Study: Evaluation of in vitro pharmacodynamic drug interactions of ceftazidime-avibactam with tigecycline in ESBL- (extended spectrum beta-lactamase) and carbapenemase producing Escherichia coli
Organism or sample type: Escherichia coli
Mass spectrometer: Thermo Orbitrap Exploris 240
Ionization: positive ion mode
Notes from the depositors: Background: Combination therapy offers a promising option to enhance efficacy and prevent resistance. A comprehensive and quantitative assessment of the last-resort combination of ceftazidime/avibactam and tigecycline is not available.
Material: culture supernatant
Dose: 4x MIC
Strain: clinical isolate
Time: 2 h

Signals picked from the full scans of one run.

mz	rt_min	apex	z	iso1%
376.2225	1.04	2.4e6	-	-
350.1740	1.04	2.1e6	1	18
572.4008	1.04	1.8e6	-	-
461.2728	1.04	1.7e6	-	-
364.2202	1.04	1.7e6	1	22
754.5056	1.04	1.4e6	1	39
622.4163	1.04	1.4e6	-	-
246.1827	1.04	1.3e6	-	-
346.2605	1.04	1.3e6	-	-
185.1646	1.04	1.2e6	-	-
693.4508	1.04	1.1e6	1	42
532.3098	1.04	1.1e6	-	-
780.5210	1.04	9.6e5	1	33
344.2433	1.04	9.6e5	-	-
620.3645	1.04	9.6e5	-	-
707.4665	1.04	9.0e5	1	45
766.5057	1.04	8.8e5	1	50
210.1347	1.04	8.0e5	-	-
586.3257	1.04	7.6e5	-	-
570.3487	1.04	7.2e5	-	-
740.4900	1.04	7.1e5	1	33
679.4361	1.04	6.9e5	-	-
548.2837	1.04	6.9e5	-	-
313.1545	1.04	6.8e5	-	-
477.2466	1.04	6.7e5	-	-
586.4161	1.04	6.6e5	-	-
449.2731	1.04	6.5e5	-	-
173.1282	1.04	6.3e5	-	-
201.1595	1.04	6.3e5	-	-
165.1384	1.04	6.3e5	-	-
659.4692	1.06	4.1e6	1	34
350.2046	1.06	1.9e6	1	19
263.1384	1.06	1.1e6	-	-
201.1231	1.06	1.1e6	-	-
171.1490	1.06	1.0e6	-	-
681.4510	1.06	9.7e5	1	43
445.3016	1.06	9.2e5	-	-
302.2070	1.06	6.8e5	-	-
641.4223	1.06	6.6e5	-	-
228.4166	1.06	6.5e5	-	-
643.4378	1.07	3.6e6	1	37
150.0581	1.07	3.6e6	-	-
631.4379	1.07	1.2e6	1	42
653.4209	1.07	6.2e5	-	-
326.2070	1.09	4.3e6	-	-
314.2071	1.09	3.8e6	-	-
199.1439	1.09	2.5e6	-	-
560.4009	1.10	2.8e6	1	28
338.2046	1.10	2.1e6	1	18
336.1914	1.10	1.7e6	-	-
263.1423	1.10	1.1e6	-	-
354.1785	1.12	1.5e6	1	19
366.1786	1.12	1.2e6	1	22
544.3697	1.12	7.9e5	1	35
120.0806	1.14	1.5e6	-	-
88.1119	1.14	1.1e6	-	-
315.2103	1.14	6.2e5	-	-
166.0860	1.15	5.8e6	-	-
90.0548	1.17	3.2e6	-	-
245.1791	1.20	9.4e5	-	-
70.0650	1.21	4.2e6	-	-
155.0813	1.21	1.9e6	-	-
132.0653	1.24	3.0e6	-	-
154.0861	1.35	3.3e6	-	-
490.8166	1.37	1.3e6	-	-
512.8217	1.37	9.4e5	-	-
304.2995	1.38	4.0e6	1	22
354.2383	1.43	1.2e6	-	-
347.2325	1.43	6.9e5	-	-
492.8156	1.45	1.6e6	-	-
341.2067	1.45	9.4e5	1	14
315.2274	1.45	7.0e5	-	-
340.2227	1.46	7.4e6	1	21
370.2697	1.46	4.0e6	1	18
373.2330	1.46	7.0e5	-	-
297.2169	1.48	2.1e6	-	-
380.2541	1.48	7.3e5	1	17
283.2012	1.48	7.2e5	-	-
301.2118	1.49	3.3e6	1	12
359.2173	1.49	1.8e6	1	18
327.1911	1.49	1.5e6	1	18
603.3956	1.49	1.2e6	1	29
283.1748	1.49	8.3e5	-	-
388.2538	1.49	6.6e5	-	-
400.2803	1.49	6.5e5	-	-
432.2798	1.49	6.1e5	-	-
366.2384	1.51	9.9e5	-	-
344.2276	1.51	8.5e5	-	-
252.1474	1.51	7.2e5	-	-
300.2013	1.51	7.1e5	-	-
154.0861	1.52	5.2e6	1	11
356.2540	1.52	3.6e6	1	24
195.1126	1.52	2.7e6	-	-
239.1488	1.52	9.9e5	-	-
313.1544	1.52	7.9e5	-	-
344.2436	1.52	7.3e5	-	-
144.1017	1.54	4.2e6	-	-
325.1754	1.54	3.9e6	-	-
365.1855	1.54	2.3e6	-	-
467.3222	1.54	2.1e6	1	39
357.2016	1.54	2.1e6	-	-
386.2646	1.54	1.1e6	-	-
112.1119	1.54	9.5e5	-	-
388.2227	1.54	7.7e5	-	-
368.2540	1.55	6.7e6	1	24
191.1541	1.55	5.4e6	-	-
287.1962	1.55	4.9e6	1	15
331.2013	1.55	4.6e6	1	19
312.1914	1.55	2.4e6	1	15
453.3067	1.55	2.4e6	1	24
363.2275	1.55	2.0e6	1	22
372.2489	1.55	1.4e6	-	-
397.2119	1.55	1.3e6	-	-
339.1700	1.55	1.3e6	-	-
508.8267	1.55	1.2e6	-	-
181.1334	1.55	1.1e6	-	-
349.2118	1.55	9.9e5	-	-
335.1962	1.55	9.7e5	-	-
195.1225	1.55	9.1e5	-	-
428.2751	1.55	8.3e5	-	-
313.1755	1.55	7.8e5	-	-
393.2017	1.55	7.2e5	-	-
275.1422	1.57	6.7e6	1	14
261.1231	1.57	6.2e6	1	14
213.1232	1.57	5.8e6	-	-
192.1017	1.57	5.2e6	-	-
243.1701	1.57	3.9e6	-	-
177.1384	1.57	2.5e6	-	-
311.1598	1.57	2.4e6	-	-
323.1420	1.57	2.4e6	-	-
273.1806	1.57	2.2e6	-	-
294.1809	1.57	1.9e6	-	-
370.2333	1.57	1.6e6	1	26
343.1861	1.57	1.5e6	-	-
288.2893	1.57	1.4e6	-	-
239.1388	1.57	1.4e6	-	-
188.2007	1.57	1.3e6	-	-
614.4113	1.57	1.2e6	1	29
402.2384	1.57	1.1e6	-	-
338.2071	1.57	1.0e6	-	-
167.0813	1.57	1.0e6	-	-
384.2489	1.57	1.0e6	-	-
277.1543	1.57	7.3e5	-	-
326.1531	1.57	7.0e5	-	-
285.1442	1.57	6.1e5	-	-
178.0683	1.58	3.9e6	-	-
163.1228	1.58	1.2e6	-	-
100.0774	1.58	6.6e5	-	-
246.2425	1.60	8.6e5	-	-
243.1490	1.61	1.6e6	1	21
373.1966	1.61	1.2e6	-	-
171.1126	1.61	1.1e6	-	-
86.0599	1.61	8.6e5	-	-
453.7841	1.61	7.0e5	-	-
494.8111	1.63	4.9e6	-	-
280.1653	1.63	1.8e6	1	18
170.1174	1.63	1.6e6	-	-
106.0497	1.63	9.3e5	-	-
588.3961	1.63	6.8e5	-	-
589.3437	1.63	6.4e5	-	-
271.1650	1.65	6.3e6	1	14
603.3590	1.65	3.7e6	1	26
515.3433	1.65	3.0e6	-	-
603.3950	1.65	1.4e6	-	-
386.2071	1.65	9.7e5	-	-
341.1704	1.65	8.2e5	-	-
381.1629	1.65	6.5e5	-	-
257.1493	1.66	6.7e6	1	12
243.1701	1.66	2.7e6	-	-
359.2173	1.66	2.2e6	-	-
358.2333	1.66	2.1e6	-	-
329.2068	1.66	2.0e6	1	19
501.3277	1.66	1.8e6	-	-
169.0970	1.66	9.0e5	-	-
297.1805	1.66	8.7e5	-	-
552.3385	1.68	5.2e6	1	29
345.2017	1.68	5.1e6	-	-
315.1911	1.68	3.9e6	-	-
416.2388	1.68	2.1e6	-	-
402.2381	1.68	1.8e6	-	-
420.2489	1.68	1.6e6	-	-
228.1228	1.68	1.4e6	-	-
363.1911	1.68	1.3e6	-	-
214.1071	1.68	1.3e6	-	-
589.3796	1.68	1.3e6	-	-
442.2546	1.68	1.2e6	-	-
285.1805	1.68	1.0e6	-	-
430.2544	1.68	9.7e5	-	-
425.2755	1.68	9.6e5	-	-
456.2700	1.68	9.3e5	-	-
501.2912	1.68	8.9e5	-	-
455.2861	1.68	7.5e5	-	-
166.0860	1.69	7.4e6	-	-
225.1231	1.69	6.8e6	1	11
197.1282	1.69	6.2e6	-	-
334.1756	1.69	6.0e6	-	-
343.1862	1.69	5.6e6	-	-
324.1914	1.69	5.6e6	-	-
291.1335	1.69	5.5e6	-	-
484.2648	1.69	5.4e6	-	-
